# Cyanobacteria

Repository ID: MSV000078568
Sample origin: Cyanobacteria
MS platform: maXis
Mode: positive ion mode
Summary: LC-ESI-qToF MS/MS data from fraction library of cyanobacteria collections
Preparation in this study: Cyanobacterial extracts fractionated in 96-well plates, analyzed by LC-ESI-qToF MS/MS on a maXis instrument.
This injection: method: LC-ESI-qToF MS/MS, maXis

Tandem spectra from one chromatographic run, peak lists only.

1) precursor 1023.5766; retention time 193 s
mass/charge,RA
1023.5898,100
943.4438,10
942.4607,9
689.6392,9
635.2629,11
575.6902,9
568.6930,9
517.2607,10
480.3350,9
449.2320,8
441.8604,8
313.1233,10
243.1236,11
243.0243,9

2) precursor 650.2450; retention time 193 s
mass/charge,RA
639.2537,25
559.7050,27
558.7108,48
558.2081,40
557.6978,100
557.1970,61
556.7042,61
547.6872,30
546.1801,22
399.1860,23
373.1680,30
372.6684,46
334.1731,24
305.1583,26

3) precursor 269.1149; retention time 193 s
mass/charge,RA
269.1188,100
267.1953,14
267.1226,14
246.0927,11
225.0865,13
196.0382,11
189.0390,11
188.0435,16
187.0407,54
175.1557,10
171.8400,9
171.0479,13
135.0828,17
132.9880,10

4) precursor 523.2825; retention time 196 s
mass/charge,RA
523.2902,100
486.7222,9
485.6954,10
481.2238,9
472.2127,9
471.7329,14
458.8815,9
440.8980,9
424.2196,11
386.2129,10
352.2057,9
350.2440,9
305.1628,9
238.2483,9

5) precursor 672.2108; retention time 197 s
mass/charge,RA
665.7107,19
664.2117,20
663.2375,18
662.7310,37
662.2283,83
661.7327,77
661.2322,100
660.7310,26
660.2258,20
493.7798,16
436.2447,26
334.1764,20
168.1041,16
140.1049,28

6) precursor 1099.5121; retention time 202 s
mass/charge,RA
1099.5258,100
1097.5222,45
1095.3229,9
990.4568,9
987.4592,10
986.4377,8
721.9427,10
715.8603,8
679.6984,8
558.3708,11
556.3694,8
482.0587,9
379.2400,9
263.1316,8

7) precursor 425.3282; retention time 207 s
mass/charge,RA
423.3033,98
423.2141,100
418.6898,48
404.6678,64
358.3357,67
354.6798,46
328.0983,49
320.1523,47
257.9832,48
241.0913,50
238.0711,58
220.9427,49
177.0175,50
157.0859,48

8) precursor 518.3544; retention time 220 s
mass/charge,RA
516.3657,43
516.2913,51
515.2570,54
507.5041,53
498.5020,94
462.5209,44
453.2850,45
443.2099,48
437.1897,47
411.1639,45
371.9125,44
292.2284,100
147.0841,63
135.0782,47

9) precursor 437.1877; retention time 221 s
mass/charge,RA
437.1927,100
414.1733,7
371.1719,6
371.1067,6
369.1236,9
361.0403,6
353.1175,6
349.8829,7
349.1128,6
335.1014,7
335.0650,8
307.1021,7
230.9669,7
147.0815,6

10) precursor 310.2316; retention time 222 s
mass/charge,RA
310.2357,100
306.0500,7
300.0605,7
288.1307,6
275.0749,8
271.2597,8
264.9226,6
231.1455,7
229.9701,6
214.9278,6
214.1991,7
196.1699,18
116.0541,6
113.0622,7

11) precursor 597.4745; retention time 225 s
mass/charge,RA
595.2831,6
581.0809,6
562.3633,6
555.2227,6
542.3243,6
532.9532,7
437.5022,5
363.0843,6
312.2421,11
311.2364,24
310.2332,100
309.1344,5
136.0895,6
135.0780,6

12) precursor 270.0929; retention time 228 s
mass/charge,RA
270.0953,100
268.1940,5
254.0912,6
252.1220,6
236.0877,9
225.1089,6
197.0559,6
182.0721,7
177.0894,6
164.9886,5
151.0317,6
135.0795,5
126.0225,7
45.9835,6

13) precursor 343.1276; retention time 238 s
mass/charge,RA
343.1311,100
341.2129,4
341.1625,7
311.0727,4
310.0417,4
305.6669,4
299.1611,5
297.1675,4
296.1645,6
275.0614,4
262.1281,5
133.9785,4
133.0220,4
110.9855,4

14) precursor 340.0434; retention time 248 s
mass/charge,RA
338.2180,22
338.1024,23
318.1782,31
317.1786,74
301.1691,24
300.1666,54
299.1666,100
266.7426,20
224.9192,20
222.9856,19
185.0837,19
180.1119,20
171.0083,24
162.0402,41

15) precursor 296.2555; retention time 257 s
mass/charge,RA
296.2589,100
287.6918,8
281.0576,8
253.2040,8
249.1294,7
249.0729,8
237.2144,7
226.2126,9
220.9351,10
214.9453,10
201.0849,8
177.1228,8
159.0124,8
76.9353,10

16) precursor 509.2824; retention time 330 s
mass/charge,RA
509.2853,100
507.2787,4
486.1379,5
484.2224,4
470.3028,5
465.2385,6
401.1708,5
394.6530,5
371.1641,7
277.1576,4
233.0277,4
228.1116,5
176.0569,4
168.9793,5

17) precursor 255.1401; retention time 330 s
mass/charge,RA
255.1427,100
242.1396,5
235.0704,5
233.1307,21
233.0698,8
214.0182,5
213.1370,5
207.2116,5
190.0463,5
189.0435,13
187.1495,5
159.0315,5
131.0828,5
100.9887,5

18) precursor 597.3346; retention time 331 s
mass/charge,RA
597.3386,100
595.4518,6
595.3968,7
595.3375,19
554.3032,6
553.3064,7
537.9359,6
398.0918,6
383.1673,5
365.1996,5
365.1388,5
361.2363,8
259.2748,5
233.0641,7

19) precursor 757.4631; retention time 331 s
mass/charge,RA
757.4681,100
749.9838,3
733.3458,2
732.3273,3
731.3348,6
716.3212,2
713.3183,5
696.7036,2
686.3882,2
533.8679,2
405.2533,4
371.1511,2
366.1432,2
318.2236,2

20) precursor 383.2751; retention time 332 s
mass/charge,RA
383.2801,8
273.1595,7
272.1567,17
271.1541,100
233.1951,6
209.1161,10
183.1062,5
177.1091,6
172.0793,5
165.0904,16
149.0949,5
133.0856,9
121.0657,13
113.1382,4

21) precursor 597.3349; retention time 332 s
mass/charge,RA
597.3428,100
595.3499,22
595.2888,7
594.3659,7
572.8597,7
553.3049,12
437.9727,7
411.2047,6
371.1630,9
305.1345,6
277.0978,7
270.2441,6
233.0671,10
209.0574,6

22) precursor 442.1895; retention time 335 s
mass/charge,RA
442.1958,22
440.3428,14
428.3041,41
427.3055,99
419.1759,15
402.1554,14
401.1642,13
383.1516,16
373.1565,18
372.1665,56
371.1621,60
365.1503,14
316.1817,13
315.1809,100

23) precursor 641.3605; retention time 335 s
mass/charge,RA
641.3630,100
639.3698,21
603.6979,9
597.5969,10
597.3243,12
507.1454,10
463.2555,10
371.1629,12
343.1884,8
321.1159,8
271.1639,9
256.2395,8
237.0667,8
233.0669,8

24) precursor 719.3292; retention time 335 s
mass/charge,RA
719.3323,52
717.4485,8
717.3456,6
716.4614,14
715.4485,25
618.4055,6
420.1952,6
385.1829,6
377.2105,6
374.1481,8
373.1634,9
372.1598,27
371.1617,100
181.1305,7

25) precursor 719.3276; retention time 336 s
mass/charge,RA
719.3375,76
717.4032,10
716.4501,20
715.4510,42
693.3046,9
654.3351,9
470.2597,9
389.1930,11
375.1578,8
373.1614,17
372.1630,40
371.1640,100
273.9733,8
130.0687,8

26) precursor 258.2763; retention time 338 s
mass/charge,RA
258.2798,100
256.2688,8
256.1473,6
234.0829,6
210.1061,6
208.9712,5
204.0271,6
199.1703,5
198.1998,6
165.1290,5
158.9210,5
143.0429,7
109.0983,6
107.0503,7

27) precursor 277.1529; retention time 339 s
mass/charge,RA
277.1559,100
261.1363,7
253.0324,6
251.0814,6
230.1234,8
216.0314,6
212.9451,5
208.9940,7
206.1215,7
189.0450,9
174.1030,7
135.0792,5
132.9943,7
66.9800,6

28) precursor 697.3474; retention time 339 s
mass/charge,RA
694.4836,8
596.8238,5
533.8033,4
461.1895,4
421.2197,4
389.1758,7
373.1481,4
372.1640,33
371.2439,5
371.1624,100
307.6771,5
307.2654,5
270.1426,4
135.0769,6

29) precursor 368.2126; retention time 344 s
mass/charge,RA
368.2175,16
366.1372,24
346.2130,24
345.2062,98
340.1062,14
328.2034,31
327.1980,100
317.1736,19
261.1331,18
258.2790,13
185.0287,19
171.0162,14
105.0738,14
103.0560,14

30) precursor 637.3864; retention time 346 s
mass/charge,RA
637.3916,100
635.4280,34
615.0302,5
607.2576,5
572.2546,5
565.2122,5
431.8513,6
372.1662,5
311.1783,5
310.1812,12
214.1169,5
207.1512,5
199.0915,5
188.0705,6

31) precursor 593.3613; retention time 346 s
mass/charge,RA
593.3648,100
591.7332,8
591.5096,10
591.4036,38
576.5421,8
555.7618,8
555.4710,7
530.0627,9
518.1137,7
513.1387,10
341.1602,7
312.1822,8
310.1803,53
305.1551,7

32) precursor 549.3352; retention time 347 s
mass/charge,RA
549.3391,100
547.3782,27
502.1275,10
483.1389,11
471.1959,10
453.6522,10
365.1421,10
312.1751,11
263.1241,15
232.1291,10
207.0882,14
203.0248,12
170.9039,10
120.0825,13

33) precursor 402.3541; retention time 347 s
mass/charge,RA
402.3563,100
387.1675,13
368.2630,15
366.3295,17
333.9942,13
320.2642,13
293.1541,15
284.2657,21
283.2991,14
283.2618,75
214.9184,13
183.0477,23
172.0844,14
155.0695,15

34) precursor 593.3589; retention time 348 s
mass/charge,RA
593.3653,100
591.4086,39
591.2402,6
552.2930,6
544.6658,7
520.2574,6
505.9956,6
470.2324,6
428.4292,6
423.1978,5
374.1667,5
310.1772,15
288.1159,6
189.0430,6

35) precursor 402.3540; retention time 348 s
mass/charge,RA
402.3549,43
400.1698,11
394.8732,12
394.6874,13
383.1573,31
371.1550,11
349.0816,11
336.9056,10
335.6613,12
293.2286,11
284.2689,12
283.2607,100
267.0992,11
95.0899,14

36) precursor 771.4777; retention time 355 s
mass/charge,RA
771.4853,100
769.4724,3
767.5268,3
725.8036,2
709.3446,4
437.2430,2
419.1824,4
401.1649,3
383.1500,3
371.1640,4
365.1436,3
248.2056,2
231.0959,2
184.1393,2

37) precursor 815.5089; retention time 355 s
mass/charge,RA
815.5134,100
755.3973,4
732.5312,4
681.0645,5
640.3793,4
560.2214,4
481.2215,4
463.1648,4
444.8446,5
420.1901,5
371.1571,4
281.1697,5
247.2034,4
226.9552,4

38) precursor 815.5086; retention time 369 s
mass/charge,RA
815.5118,100
812.5376,1
812.4225,1
811.6645,1
808.5362,1
794.1719,1
744.4218,1
727.4692,1
720.9219,1
683.4324,1
653.8334,1
248.2179,1
232.0981,1
142.0587,1

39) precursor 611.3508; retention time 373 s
mass/charge,RA
611.3560,100
608.3771,2
608.3215,2
567.3165,5
523.2878,3
477.2752,2
469.9694,2
329.6982,2
328.6897,4
328.1878,4
327.8796,2
265.1580,2
233.0690,2
107.0501,2

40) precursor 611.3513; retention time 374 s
mass/charge,RA
611.3569,100
609.3466,2
579.4029,2
567.3230,4
567.1960,2
517.2850,2
499.2287,2
491.3150,3
414.0217,2
350.2059,3
337.2277,2
328.6964,4
328.1923,5
135.0745,2

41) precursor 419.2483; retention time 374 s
mass/charge,RA
419.2520,100
417.2553,11
416.7397,16
416.2478,15
396.9486,5
394.7354,6
385.1593,5
375.1919,7
306.1814,7
249.1758,7
241.1251,5
211.1109,5
169.0489,6
119.0836,5

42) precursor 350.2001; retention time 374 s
mass/charge,RA
350.2033,100
328.6876,7
321.1208,7
307.0978,6
303.1162,9
295.1028,5
281.9081,5
271.9214,6
217.9454,6
189.0432,9
177.8460,6
174.0714,7
94.0142,5
91.0530,6

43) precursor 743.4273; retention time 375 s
mass/charge,RA
743.4367,100
741.4404,19
739.4618,7
699.4077,16
563.1702,7
559.0880,9
480.8515,7
476.7802,7
466.1598,7
385.1758,8
321.1337,7
305.1898,8
294.1327,7
226.9586,7

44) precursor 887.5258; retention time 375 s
mass/charge,RA
887.5335,100
884.8820,2
884.5092,3
883.5787,2
816.5022,2
815.4901,4
709.8954,2
700.0102,2
676.3581,2
670.9969,2
480.2274,2
374.1131,2
305.1444,2
243.1128,2

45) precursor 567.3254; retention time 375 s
mass/charge,RA
567.3293,100
563.3618,3
563.1934,3
558.5514,4
519.1329,4
501.1177,4
397.2418,4
313.9600,3
306.1777,7
284.1570,4
270.9901,3
226.9585,4
198.1854,3
135.1138,3

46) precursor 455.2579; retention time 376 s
mass/charge,RA
455.2595,100
453.2668,5
453.1595,8
452.2458,9
435.2112,5
420.7538,5
387.1690,6
386.2220,4
386.1846,6
385.1761,13
371.1584,6
234.1068,5
227.1234,4
159.0914,4

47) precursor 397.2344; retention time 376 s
mass/charge,RA
397.2371,100
394.7310,13
394.2296,14
375.0374,5
370.0941,5
361.0542,6
353.1255,5
331.1633,5
301.1047,5
269.0412,5
247.2131,5
233.0667,5
221.1414,5
194.9380,5

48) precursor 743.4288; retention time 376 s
mass/charge,RA
743.4343,100
741.4333,15
739.4585,8
699.3906,19
683.5083,9
655.4030,7
385.1785,9
372.2142,9
371.1822,9
289.2319,7
251.0702,11
213.0988,7
183.1418,8
85.9613,7

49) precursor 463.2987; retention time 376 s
mass/charge,RA
463.3011,100
460.2707,7
460.2151,7
459.2381,6
457.1992,11
433.1974,12
428.1990,7
417.9868,7
411.2444,7
397.2418,6
392.2208,6
383.2439,6
156.0726,7
139.0793,7

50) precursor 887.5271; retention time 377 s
mass/charge,RA
887.5336,100
884.5841,3
830.6922,4
817.5363,3
614.1460,5
567.3420,3
552.3508,3
470.2927,4
404.1924,3
386.1826,5
385.1764,8
379.9123,3
372.1754,3
226.9513,4

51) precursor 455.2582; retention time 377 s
mass/charge,RA
455.2617,100
453.7488,8
453.2928,11
452.2472,8
441.3146,11
419.7517,8
419.2627,8
417.0024,9
386.9924,9
386.1772,9
385.1798,23
379.1855,11
371.1588,11
133.0860,8

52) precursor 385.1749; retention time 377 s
mass/charge,RA
385.1765,100
383.1968,9
382.2236,8
371.2393,9
359.2242,11
348.3978,8
346.7617,9
344.1321,8
342.1489,10
310.3205,9
187.1462,8
185.0532,10
165.0928,9
119.0508,7

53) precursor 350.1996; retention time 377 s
mass/charge,RA
350.2032,100
333.1721,9
330.0739,9
321.1232,14
306.6825,11
281.0997,8
235.0697,9
233.0684,15
189.0415,15
187.0727,9
186.0697,8
183.0743,8
174.0789,11
161.0651,10

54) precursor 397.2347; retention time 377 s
mass/charge,RA
397.2376,100
395.2247,19
395.0353,12
394.7219,9
394.2276,18
324.0961,9
290.1189,10
282.2653,11
271.1483,18
185.0234,9
135.0789,9
133.9872,12
119.0465,9
95.0491,9

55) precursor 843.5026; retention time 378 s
mass/charge,RA
843.5068,100
841.5794,1
841.4687,1
840.5599,2
839.5485,2
830.9899,1
772.4822,2
771.4750,1
729.6899,1
592.9393,1
457.1884,1
416.1817,1
285.1375,1
161.1003,1

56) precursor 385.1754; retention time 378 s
mass/charge,RA
385.1785,100
382.7137,5
360.2374,8
359.2318,8
353.2204,6
349.2287,5
341.2122,8
283.0211,5
267.1932,5
265.1674,5
239.3018,5
237.0844,5
228.9892,7
227.1230,5

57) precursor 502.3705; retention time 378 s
mass/charge,RA
502.3737,34
486.3486,73
485.3475,100
457.2091,21
456.2066,29
451.1949,29
433.1930,51
415.1794,40
397.1680,45
379.1595,31
360.2045,23
359.2060,70
271.1513,23
177.1102,24

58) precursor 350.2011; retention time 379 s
mass/charge,RA
350.2020,100
328.1916,10
321.1161,15
315.1170,12
309.1230,10
287.9299,10
284.9091,11
253.1456,11
240.1090,10
233.0705,12
171.0882,12
145.0502,18
117.0379,11
116.0347,10

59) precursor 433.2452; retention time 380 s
mass/charge,RA
433.2477,100
431.2297,10
430.7311,14
430.2444,17
411.9135,7
397.7361,8
397.2436,8
397.1971,11
293.1531,7
253.1295,9
230.1105,8
190.0454,7
148.0040,7
70.0565,8

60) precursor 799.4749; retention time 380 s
mass/charge,RA
799.4772,100
755.3914,2
750.3131,2
737.4882,2
729.4729,2
728.4566,4
727.4596,2
719.1169,3
691.6779,2
607.2506,2
560.8615,2
385.1796,3
350.1973,2
135.0787,2
